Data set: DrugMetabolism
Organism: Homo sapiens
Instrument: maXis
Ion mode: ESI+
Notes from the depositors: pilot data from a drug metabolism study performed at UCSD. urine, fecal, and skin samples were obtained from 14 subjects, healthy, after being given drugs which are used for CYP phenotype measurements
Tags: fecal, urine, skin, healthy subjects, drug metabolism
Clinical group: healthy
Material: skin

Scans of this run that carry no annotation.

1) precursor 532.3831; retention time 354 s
85.097: 28; 89.055: 94; 102.064: 45; 124.078: 20; 133.082: 98; 144.075: 20; 146.091: 28; 155.100: 50; 177.111: 100; 199.123: 48; 215.130: 28; 221.139: 54; 239.141: 17; 243.152: 32; 420.095: 18; 529.379: 27; 529.538: 23; 529.888: 30

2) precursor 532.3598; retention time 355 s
89.056: 2; 107.073: 1; 133.083: 1; 164.104: 1; 166.089: 1; 177.110: 2; 188.101: 1; 276.158: 1; 361.193: 2; 362.202: 1; 395.227: 1; 395.729: 1; 404.744: 1; 473.317: 4; 474.320: 1; 521.872: 1; 529.377: 1; 532.359: 100

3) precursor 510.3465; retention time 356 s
89.051: 1; 133.081: 1; 134.087: 1; 144.076: 1; 146.094: 1; 151.101: 1; 155.095: 2; 166.118: 1; 177.113: 1; 232.131: 1; 352.199: 1; 358.269: 1; 373.221: 1; 384.719: 1; 453.149: 1; 499.861: 2; 508.407: 1; 510.346: 100

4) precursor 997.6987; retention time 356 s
133.083: 1; 159.137: 2; 178.119: 1; 217.181: 3; 236.164: 1; 415.354: 2; 749.786: 1; 993.666: 1; 993.738: 3; 994.344: 1; 994.644: 1; 994.739: 2; 994.984: 3; 995.319: 3; 995.393: 1; 995.675: 3; 996.001: 2; 997.700: 100

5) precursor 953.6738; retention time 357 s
133.087: 1; 159.136: 2; 291.220: 1; 949.717: 3; 950.713: 1; 950.949: 1; 951.291: 1; 951.628: 3; 951.686: 1; 951.725: 1; 951.965: 1; 953.674: 100

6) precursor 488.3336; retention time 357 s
89.054: 2; 129.064: 1; 133.084: 1; 144.073: 1; 173.081: 1; 177.096: 1; 205.198: 1; 235.131: 2; 239.114: 1; 300.168: 1; 351.197: 1; 351.711: 1; 357.255: 2; 455.823: 1; 485.249: 2; 485.337: 1; 486.251: 2; 488.332: 100

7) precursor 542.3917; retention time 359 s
81.026: 64; 115.108: 86; 117.087: 28; 118.094: 13; 173.152: 100; 174.166: 14; 175.128: 29; 185.133: 46; 214.156: 63; 231.194: 35; 284.284: 17; 300.308: 15; 369.260: 28; 429.282: 24; 445.316: 12; 539.426: 33; 539.544: 17; 540.546: 16

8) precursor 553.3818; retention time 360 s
117.088: 1; 173.154: 1; 214.152: 2; 243.178: 1; 272.192: 2; 331.231: 1; 373.246: 1; 471.371: 1; 471.502: 1; 504.198: 1; 505.131: 1; 507.067: 1; 542.395: 1; 550.472: 1; 550.627: 4; 551.403: 1; 551.636: 1; 553.382: 100

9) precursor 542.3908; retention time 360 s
81.026: 65; 101.092: 16; 115.109: 100; 117.087: 32; 173.153: 84; 185.135: 55; 214.154: 75; 231.196: 47; 232.197: 12; 233.183: 14; 262.150: 15; 282.281: 18; 283.283: 23; 369.261: 19; 445.311: 12; 487.321: 12; 539.432: 20; 540.436: 13

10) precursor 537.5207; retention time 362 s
254.251: 2; 255.268: 2; 281.295: 32; 282.280: 100; 283.280: 29; 299.305: 45; 300.310: 13; 327.333: 3; 519.512: 3; 534.389: 3; 535.386: 4

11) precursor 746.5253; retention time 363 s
81.025: 16; 117.088: 33; 159.138: 17; 175.127: 39; 186.122: 15; 215.143: 13; 217.180: 15; 233.177: 14; 244.165: 14; 265.189: 18; 302.208: 43; 331.236: 13; 389.252: 13; 577.453: 16; 621.424: 14; 743.584: 15; 743.861: 14; 744.840: 100

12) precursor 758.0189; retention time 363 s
99.076: 9; 101.094: 9; 117.088: 19; 159.136: 14; 175.133: 19; 178.128: 11; 207.149: 11; 233.175: 9; 261.844: 9; 337.110: 6; 754.515: 6; 755.511: 30; 755.608: 6; 755.740: 7; 755.842: 23; 756.173: 21; 756.510: 24; 758.020: 100

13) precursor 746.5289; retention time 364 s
81.027: 23; 101.092: 35; 117.089: 47; 157.102: 26; 159.135: 56; 175.133: 29; 186.122: 50; 207.144: 26; 215.147: 57; 244.167: 42; 273.188: 29; 447.292: 33; 563.375: 32; 577.447: 27; 578.452: 28; 679.461: 31; 744.839: 100; 746.540: 24

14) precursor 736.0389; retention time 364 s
99.076: 38; 101.092: 44; 108.083: 45; 115.070: 31; 117.088: 90; 159.135: 41; 167.134: 21; 175.131: 100; 176.132: 23; 186.126: 23; 195.147: 34; 204.154: 41; 233.175: 77; 262.193: 43; 291.212: 37; 732.860: 23; 733.066: 28; 733.537: 29

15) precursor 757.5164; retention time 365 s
101.093: 3; 117.088: 5; 133.083: 2; 159.138: 2; 175.130: 3; 207.148: 4; 233.175: 7; 291.230: 2; 331.225: 3; 564.390: 2; 679.454: 2; 753.537: 3; 753.602: 3; 755.043: 3; 755.509: 15; 755.583: 3; 755.834: 13; 757.518: 100

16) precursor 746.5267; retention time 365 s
115.071: 26; 117.087: 62; 157.103: 31; 159.135: 29; 175.130: 46; 186.123: 100; 215.146: 82; 233.175: 25; 244.163: 30; 272.179: 32; 302.210: 39; 447.292: 30; 503.313: 25; 505.331: 36; 577.438: 24; 679.463: 29; 742.996: 24; 744.839: 74

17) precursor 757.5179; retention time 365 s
117.087: 6; 159.134: 5; 175.128: 5; 178.123: 3; 207.146: 2; 215.145: 2; 217.180: 4; 236.171: 4; 301.211: 2; 313.205: 2; 337.108: 3; 752.444: 2; 753.528: 2; 754.542: 2; 755.025: 3; 755.504: 13; 755.841: 23; 757.519: 100

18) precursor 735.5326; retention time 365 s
99.077: 20; 101.091: 39; 108.082: 43; 115.071: 14; 117.088: 36; 133.084: 15; 137.105: 26; 157.120: 18; 159.135: 49; 166.126: 16; 175.131: 100; 204.154: 41; 217.181: 16; 233.173: 54; 291.219: 14; 732.867: 17; 733.490: 15; 733.537: 16

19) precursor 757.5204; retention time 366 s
81.025: 4; 101.092: 4; 117.088: 5; 159.134: 6; 175.128: 3; 186.129: 2; 217.178: 5; 234.193: 2; 383.324: 4; 737.490: 3; 754.511: 3; 755.043: 7; 755.233: 3; 755.521: 11; 755.737: 5; 755.842: 25; 755.892: 5; 757.515: 100

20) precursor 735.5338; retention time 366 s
81.025: 23; 89.056: 21; 101.092: 46; 108.083: 64; 117.089: 79; 137.104: 48; 159.136: 52; 166.124: 61; 175.132: 100; 195.147: 22; 204.154: 39; 217.179: 27; 233.174: 68; 247.833: 20; 262.196: 30; 291.214: 23; 732.517: 20; 733.518: 20

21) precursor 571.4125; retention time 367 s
81.026: 53; 101.095: 14; 115.109: 100; 116.113: 14; 117.089: 33; 173.152: 100; 185.132: 42; 214.157: 60; 231.198: 34; 243.177: 27; 272.200: 22; 289.239: 19; 371.235: 18; 383.307: 15; 430.280: 15; 487.329: 16; 553.497: 15; 569.436: 37

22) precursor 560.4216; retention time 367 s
99.074: 14; 101.092: 22; 115.108: 69; 117.089: 93; 118.092: 13; 137.106: 14; 157.118: 21; 173.151: 71; 175.130: 100; 217.182: 12; 231.179: 9; 233.175: 46; 264.273: 12; 291.220: 14; 349.253: 8; 557.443: 21; 558.406: 50; 558.913: 54

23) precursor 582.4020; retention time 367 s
81.029: 1; 88.045: 1; 115.106: 2; 173.152: 2; 207.026: 1; 214.151: 2; 272.190: 1; 287.755: 1; 303.003: 1; 307.206: 1; 320.067: 1; 505.308: 1; 558.015: 1; 579.447: 2; 579.494: 1; 579.924: 2; 580.426: 7; 582.404: 100

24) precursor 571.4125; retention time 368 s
81.027: 54; 101.093: 16; 115.108: 60; 117.087: 47; 173.152: 100; 175.131: 35; 185.133: 41; 214.154: 88; 231.196: 27; 233.175: 15; 243.177: 22; 289.236: 15; 311.220: 9; 429.284: 15; 445.320: 10; 487.320: 9; 552.502: 12; 569.448: 16

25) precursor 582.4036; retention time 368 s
89.056: 1; 169.092: 1; 173.152: 1; 185.127: 1; 214.154: 1; 272.696: 1; 345.169: 1; 409.308: 1; 415.344: 1; 429.283: 1; 558.023: 1; 561.515: 1; 565.233: 1; 579.363: 1; 579.430: 1; 579.489: 2; 580.421: 5; 582.404: 100

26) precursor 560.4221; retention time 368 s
101.090: 13; 115.070: 13; 115.108: 56; 117.088: 100; 118.091: 14; 173.149: 28; 174.160: 6; 175.132: 37; 176.141: 6; 227.131: 8; 233.173: 17; 234.184: 6; 247.897: 5; 291.208: 6; 503.339: 5; 540.455: 7; 542.489: 5; 558.427: 11

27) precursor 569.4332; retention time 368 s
81.026: 41; 99.078: 12; 101.092: 14; 115.108: 100; 116.111: 12; 117.090: 36; 159.138: 17; 173.151: 81; 175.131: 12; 185.133: 57; 214.155: 73; 231.191: 23; 233.177: 28; 243.176: 28; 317.172: 13; 369.260: 13; 429.280: 21; 445.312: 15

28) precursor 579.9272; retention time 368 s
81.026: 35; 117.090: 49; 133.076: 27; 153.085: 30; 171.097: 29; 173.155: 40; 185.133: 48; 214.155: 59; 231.192: 42; 260.237: 100; 277.219: 64; 300.287: 26; 371.239: 39; 411.194: 25; 560.475: 31; 560.505: 37; 577.436: 97; 578.400: 28

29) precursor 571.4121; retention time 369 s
81.027: 53; 101.090: 12; 115.108: 87; 117.087: 44; 173.152: 100; 174.157: 19; 175.131: 14; 185.133: 88; 214.154: 72; 215.160: 13; 231.197: 22; 232.198: 10; 233.171: 18; 243.176: 30; 272.194: 11; 289.239: 19; 429.284: 11; 569.432: 15

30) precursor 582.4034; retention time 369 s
101.097: 1; 115.103: 1; 173.152: 2; 185.133: 1; 214.156: 1; 221.129: 1; 231.193: 1; 243.184: 1; 261.237: 1; 272.195: 1; 300.281: 1; 307.224: 1; 397.348: 1; 558.011: 1; 571.410: 1; 579.479: 1; 580.419: 2; 582.402: 100

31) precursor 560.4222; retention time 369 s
99.077: 5; 101.092: 7; 115.107: 26; 116.116: 6; 117.088: 100; 173.152: 26; 175.132: 39; 176.131: 7; 227.123: 5; 232.189: 6; 233.176: 21; 291.220: 7; 349.259: 5; 365.285: 5; 557.586: 5; 558.409: 11; 558.453: 5; 558.915: 12

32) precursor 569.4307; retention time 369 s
81.026: 19; 101.092: 26; 115.108: 54; 116.114: 11; 117.088: 21; 159.137: 12; 173.153: 100; 185.135: 36; 214.156: 66; 231.194: 30; 233.174: 16; 243.175: 13; 301.216: 12; 347.276: 11; 371.244: 13; 427.304: 13; 485.339: 11; 569.438: 11

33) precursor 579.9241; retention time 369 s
95.080: 26; 115.104: 26; 123.114: 21; 143.104: 20; 173.152: 28; 189.109: 27; 214.155: 50; 243.210: 72; 247.243: 23; 260.235: 68; 272.198: 22; 277.213: 33; 278.247: 37; 542.494: 21; 560.497: 100; 561.511: 42; 562.509: 32; 577.447: 61

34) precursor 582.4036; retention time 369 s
81.027: 1; 89.058: 1; 97.062: 1; 115.110: 1; 173.152: 2; 233.178: 1; 243.177: 1; 243.211: 1; 259.170: 1; 267.162: 1; 272.695: 1; 558.016: 2; 561.514: 2; 566.500: 1; 579.408: 1; 579.921: 1; 580.422: 4; 582.402: 100

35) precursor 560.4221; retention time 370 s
99.077: 9; 101.096: 7; 115.072: 15; 115.109: 44; 116.111: 10; 117.062: 7; 117.088: 100; 133.082: 7; 173.154: 55; 174.160: 7; 175.132: 58; 231.195: 7; 233.175: 69; 291.218: 7; 350.268: 6; 557.582: 6; 558.404: 9; 558.911: 6

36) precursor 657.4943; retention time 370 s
99.077: 4; 101.091: 9; 103.071: 6; 117.091: 10; 133.087: 4; 137.140: 4; 159.140: 10; 207.146: 8; 209.124: 5; 215.141: 5; 217.178: 10; 233.170: 9; 273.187: 5; 343.222: 4; 429.286: 5; 655.460: 5; 655.518: 11; 657.491: 100

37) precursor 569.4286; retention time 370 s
81.025: 74; 101.093: 27; 115.109: 55; 117.088: 39; 173.152: 100; 174.154: 25; 175.130: 21; 185.127: 58; 214.155: 95; 231.195: 35; 243.177: 47; 289.244: 16; 301.218: 15; 317.168: 36; 371.239: 21; 387.276: 21; 429.279: 27; 566.383: 16

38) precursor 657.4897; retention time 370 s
81.025: 6; 101.093: 3; 117.089: 13; 133.084: 4; 159.136: 11; 175.129: 7; 177.111: 3; 186.125: 3; 207.150: 8; 217.184: 4; 233.174: 5; 291.216: 5; 294.210: 5; 337.111: 3; 429.282: 4; 447.293: 3; 655.451: 4; 657.490: 100

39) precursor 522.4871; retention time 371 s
85.096: 72; 91.050: 50; 117.101: 52; 137.132: 53; 166.127: 50; 188.127: 40; 202.110: 45; 223.091: 40; 280.269: 100; 281.120: 50; 284.243: 64; 333.273: 40; 335.187: 50; 369.100: 45; 491.817: 48; 506.362: 53; 507.412: 59; 519.412: 57

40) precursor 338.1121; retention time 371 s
111.113: 10; 136.121: 6; 157.043: 4; 173.136: 4; 198.969: 4; 207.010: 5; 209.118: 5; 230.868: 5; 231.093: 4; 239.150: 5; 240.236: 5; 251.248: 4; 256.267: 5; 303.303: 14; 321.041: 4; 321.319: 4; 338.107: 100

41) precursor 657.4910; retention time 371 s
99.076: 5; 101.092: 4; 108.086: 3; 117.088: 11; 133.086: 5; 157.108: 3; 159.134: 4; 175.131: 4; 177.111: 3; 207.147: 4; 215.143: 3; 217.179: 4; 233.178: 6; 265.193: 3; 429.279: 4; 653.488: 3; 654.173: 3; 657.490: 100

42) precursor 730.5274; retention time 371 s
87.040: 8; 117.089: 44; 133.084: 8; 137.104: 20; 157.121: 7; 166.125: 9; 175.134: 26; 186.121: 9; 215.145: 13; 217.174: 8; 234.178: 12; 291.221: 8; 447.290: 7; 726.813: 17; 727.162: 16; 727.454: 7; 727.604: 100; 728.609: 64

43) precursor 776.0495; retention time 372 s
115.073: 20; 117.089: 33; 159.136: 18; 185.116: 13; 186.128: 19; 214.137: 24; 215.157: 17; 217.180: 13; 233.176: 20; 244.166: 20; 270.717: 13; 273.184: 13; 302.207: 23; 337.105: 13; 679.447: 16; 772.630: 100; 773.641: 25; 774.015: 15

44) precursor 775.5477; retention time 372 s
81.025: 10; 101.091: 11; 117.088: 18; 157.102: 10; 175.128: 13; 186.123: 21; 215.142: 29; 233.172: 14; 244.166: 20; 273.187: 21; 302.206: 19; 337.107: 9; 389.254: 10; 563.372: 16; 771.636: 81; 772.559: 12; 772.639: 100; 773.634: 17

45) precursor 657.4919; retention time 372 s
81.025: 10; 101.091: 6; 115.074: 6; 117.089: 21; 137.098: 11; 146.110: 7; 159.135: 21; 161.113: 6; 175.135: 12; 177.110: 12; 204.153: 6; 217.180: 11; 234.182: 9; 411.362: 6; 654.451: 7; 654.547: 10; 655.511: 7; 657.494: 100

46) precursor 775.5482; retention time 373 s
99.076: 19; 101.093: 24; 117.086: 43; 157.120: 19; 175.133: 42; 186.121: 34; 215.146: 38; 233.173: 33; 244.167: 47; 273.185: 53; 302.210: 37; 389.254: 23; 447.290: 27; 505.333: 19; 563.369: 17; 771.632: 100; 772.633: 86; 773.634: 36

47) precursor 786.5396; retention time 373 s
81.028: 2; 117.088: 6; 133.083: 3; 159.137: 3; 207.140: 2; 233.173: 2; 262.203: 2; 273.191: 5; 365.136: 4; 588.547: 2; 604.535: 2; 605.534: 4; 782.607: 2; 783.586: 4; 783.640: 3; 784.065: 3; 784.560: 5; 786.539: 100

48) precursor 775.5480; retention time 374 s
117.087: 48; 159.135: 30; 186.122: 52; 215.145: 60; 233.176: 46; 244.166: 36; 273.186: 32; 302.207: 43; 389.255: 34; 447.296: 38; 505.333: 32; 563.374: 24; 621.420: 44; 737.497: 25; 771.634: 100; 772.019: 45; 772.638: 82; 773.635: 39

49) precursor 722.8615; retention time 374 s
99.076: 32; 101.093: 59; 108.084: 34; 115.073: 28; 117.088: 100; 137.103: 43; 157.115: 33; 159.139: 24; 175.131: 93; 191.126: 20; 217.180: 32; 233.175: 83; 291.216: 30; 349.258: 18; 607.403: 21; 663.468: 25; 719.498: 33; 720.547: 32

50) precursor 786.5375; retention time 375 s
89.057: 2; 101.094: 2; 117.089: 10; 133.084: 4; 159.139: 5; 175.131: 4; 184.073: 2; 217.177: 3; 236.168: 4; 273.187: 3; 365.134: 6; 604.522: 2; 726.826: 2; 783.581: 4; 784.058: 5; 784.568: 7; 785.022: 2; 786.539: 100

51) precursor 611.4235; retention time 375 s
99.081: 4; 101.089: 4; 117.087: 9; 159.133: 4; 177.118: 4; 233.174: 3; 294.219: 3; 376.326: 2; 411.369: 4; 421.347: 3; 423.361: 18; 424.366: 7; 440.384: 2; 607.933: 3; 608.509: 3; 608.957: 3; 609.440: 4; 611.423: 100

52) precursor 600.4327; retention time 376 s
81.028: 39; 89.055: 17; 101.091: 21; 115.107: 63; 117.088: 48; 133.080: 21; 173.153: 100; 175.136: 22; 185.134: 56; 214.155: 42; 231.197: 21; 233.174: 29; 243.177: 25; 272.198: 35; 317.171: 18; 517.393: 16; 597.495: 12; 600.429: 13

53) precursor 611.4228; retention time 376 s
81.027: 1; 101.094: 2; 115.072: 1; 115.108: 3; 117.088: 4; 133.082: 1; 159.137: 1; 173.153: 3; 175.132: 2; 185.136: 1; 214.155: 1; 217.176: 1; 233.172: 1; 243.178: 1; 272.197: 1; 425.379: 1; 609.451: 1; 611.424: 100

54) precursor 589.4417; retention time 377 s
99.075: 10; 101.094: 29; 108.081: 8; 115.071: 24; 115.110: 79; 117.089: 100; 137.100: 7; 173.154: 32; 174.153: 13; 175.130: 65; 176.134: 11; 177.113: 10; 207.135: 8; 232.191: 11; 233.174: 47; 234.174: 10; 586.047: 10; 587.544: 13

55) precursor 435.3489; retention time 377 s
91.050: 61; 115.074: 20; 131.084: 11; 179.000: 21; 194.993: 11; 196.976: 11; 197.016: 14; 209.188: 9; 210.993: 10; 213.007: 16; 229.000: 19; 249.079: 9; 267.090: 19; 269.247: 100; 270.252: 21; 283.089: 11; 351.198: 10; 433.301: 68

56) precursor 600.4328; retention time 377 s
81.026: 64; 101.090: 14; 115.108: 72; 117.088: 71; 173.153: 94; 174.154: 20; 175.133: 32; 185.134: 69; 214.156: 100; 215.154: 11; 231.193: 33; 233.172: 20; 243.174: 25; 272.198: 35; 289.236: 14; 301.217: 16; 371.242: 18; 429.288: 16

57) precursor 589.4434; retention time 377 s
101.095: 8; 115.070: 9; 115.108: 46; 116.113: 7; 117.087: 100; 118.094: 8; 166.127: 6; 173.152: 42; 174.154: 9; 175.131: 74; 233.179: 22; 234.181: 6; 291.209: 10; 407.291: 7; 411.363: 7; 558.009: 11; 586.053: 10; 589.439: 9

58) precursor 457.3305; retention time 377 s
84.076: 6; 135.080: 4; 139.083: 6; 147.082: 5; 213.161: 4; 227.093: 6; 248.882: 5; 251.197: 4; 272.102: 6; 293.092: 4; 314.888: 4; 367.977: 6; 368.141: 5; 397.404: 4; 403.247: 8; 426.664: 6; 431.880: 6; 457.330: 100

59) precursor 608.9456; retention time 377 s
87.046: 28; 115.108: 38; 117.088: 100; 146.098: 21; 173.153: 48; 175.133: 23; 176.138: 29; 214.154: 60; 231.196: 25; 243.177: 72; 272.200: 36; 283.265: 22; 327.761: 21; 603.390: 23; 603.547: 25; 605.443: 51; 605.496: 30; 608.946: 44

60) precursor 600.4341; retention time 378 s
81.026: 46; 115.109: 49; 116.113: 9; 117.088: 42; 173.151: 81; 174.157: 17; 175.131: 20; 185.133: 65; 214.155: 100; 231.196: 38; 233.176: 20; 243.175: 32; 272.198: 33; 289.237: 12; 301.215: 11; 371.238: 11; 413.377: 13; 487.332: 9

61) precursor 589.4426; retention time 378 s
101.092: 8; 115.108: 46; 116.109: 6; 117.088: 100; 118.093: 6; 136.099: 6; 157.125: 6; 166.128: 6; 173.151: 31; 174.152: 8; 175.132: 71; 232.188: 7; 233.173: 23; 291.217: 20; 349.260: 8; 510.441: 9; 586.055: 7; 587.549: 7

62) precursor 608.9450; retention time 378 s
81.026: 49; 99.045: 28; 101.092: 39; 115.110: 35; 117.089: 100; 173.151: 62; 185.132: 43; 217.157: 26; 231.197: 35; 236.171: 38; 243.175: 41; 251.187: 27; 272.198: 49; 298.774: 27; 505.342: 28; 600.440: 27; 601.436: 27; 607.417: 30

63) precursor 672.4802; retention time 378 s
108.082: 53; 115.072: 26; 117.088: 73; 137.100: 27; 159.135: 65; 166.128: 27; 175.132: 46; 177.115: 22; 206.137: 29; 233.178: 48; 273.192: 24; 291.228: 31; 411.378: 24; 507.417: 35; 563.372: 30; 583.420: 24; 669.525: 100; 670.523: 79

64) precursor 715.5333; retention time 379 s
81.027: 4; 87.039: 6; 89.054: 4; 101.093: 13; 103.070: 5; 117.088: 16; 118.090: 4; 159.131: 6; 167.138: 4; 175.131: 11; 177.111: 4; 233.175: 5; 711.484: 5; 711.721: 5; 711.823: 8; 712.151: 4; 712.489: 4; 715.534: 100

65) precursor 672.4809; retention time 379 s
89.054: 19; 108.080: 27; 115.071: 16; 117.087: 91; 157.115: 16; 159.140: 14; 175.134: 51; 196.135: 15; 215.146: 23; 233.171: 16; 235.164: 13; 331.239: 14; 339.228: 13; 411.364: 17; 507.420: 35; 508.419: 15; 669.524: 100; 670.520: 72

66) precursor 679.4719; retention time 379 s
89.056: 15; 117.087: 18; 159.137: 26; 175.130: 19; 233.176: 16; 248.164: 13; 267.179: 12; 273.196: 13; 337.102: 31; 365.139: 100; 366.140: 29; 380.253: 14; 409.769: 15; 467.309: 15; 467.813: 13; 676.831: 16; 677.230: 17; 677.465: 13

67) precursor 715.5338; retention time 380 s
81.026: 3; 87.038: 2; 101.093: 3; 117.087: 11; 133.082: 3; 159.136: 10; 175.132: 6; 177.109: 3; 207.149: 3; 217.180: 5; 487.322: 4; 711.720: 3; 711.813: 7; 711.961: 6; 712.149: 11; 712.482: 4; 713.521: 2; 715.532: 100

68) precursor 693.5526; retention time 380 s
81.030: 10; 89.056: 17; 99.076: 17; 101.092: 14; 115.070: 13; 117.089: 51; 133.085: 22; 146.111: 15; 159.133: 22; 175.131: 40; 217.178: 25; 233.168: 14; 269.248: 100; 270.251: 25; 294.210: 11; 395.376: 12; 690.479: 21; 691.500: 17

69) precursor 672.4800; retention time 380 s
101.092: 21; 117.088: 76; 133.086: 19; 157.123: 21; 159.135: 20; 166.126: 37; 175.128: 21; 177.110: 18; 195.151: 18; 215.152: 25; 233.176: 19; 273.199: 15; 339.228: 33; 389.254: 20; 411.366: 22; 505.338: 24; 669.527: 100; 670.526: 70

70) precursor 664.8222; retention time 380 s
89.056: 27; 99.077: 57; 108.081: 61; 115.073: 57; 117.087: 89; 137.107: 23; 157.124: 27; 166.125: 54; 175.132: 100; 176.138: 26; 221.140: 20; 233.174: 83; 495.265: 67; 496.267: 25; 551.328: 70; 607.394: 46; 661.357: 69; 662.363: 26

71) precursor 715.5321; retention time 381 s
81.026: 4; 101.091: 5; 117.088: 10; 133.083: 5; 159.136: 9; 175.130: 7; 207.146: 7; 217.181: 9; 233.174: 8; 236.172: 3; 487.328: 5; 711.474: 4; 711.711: 5; 711.814: 6; 712.148: 10; 712.194: 5; 712.232: 6; 715.531: 100

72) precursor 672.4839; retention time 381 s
89.056: 16; 101.092: 18; 108.083: 47; 117.088: 69; 137.105: 33; 157.121: 22; 159.137: 36; 175.131: 27; 177.113: 14; 204.150: 20; 207.150: 14; 215.148: 17; 233.177: 23; 291.216: 17; 339.225: 17; 505.334: 15; 669.528: 100; 670.524: 48

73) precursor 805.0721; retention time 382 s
101.093: 56; 117.089: 26; 145.119: 30; 157.122: 24; 159.136: 100; 175.131: 47; 186.125: 59; 206.142: 25; 207.146: 37; 215.144: 52; 244.163: 32; 302.212: 36; 389.255: 27; 447.290: 36; 679.454: 27; 737.506: 32; 801.540: 31; 803.222: 29

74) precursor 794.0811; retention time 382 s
99.077: 28; 101.090: 19; 108.082: 21; 117.088: 100; 137.102: 26; 145.121: 83; 159.137: 67; 166.127: 23; 175.130: 86; 204.152: 36; 217.177: 32; 223.158: 17; 233.173: 89; 262.199: 31; 291.217: 32; 367.263: 20; 790.191: 23; 790.542: 18
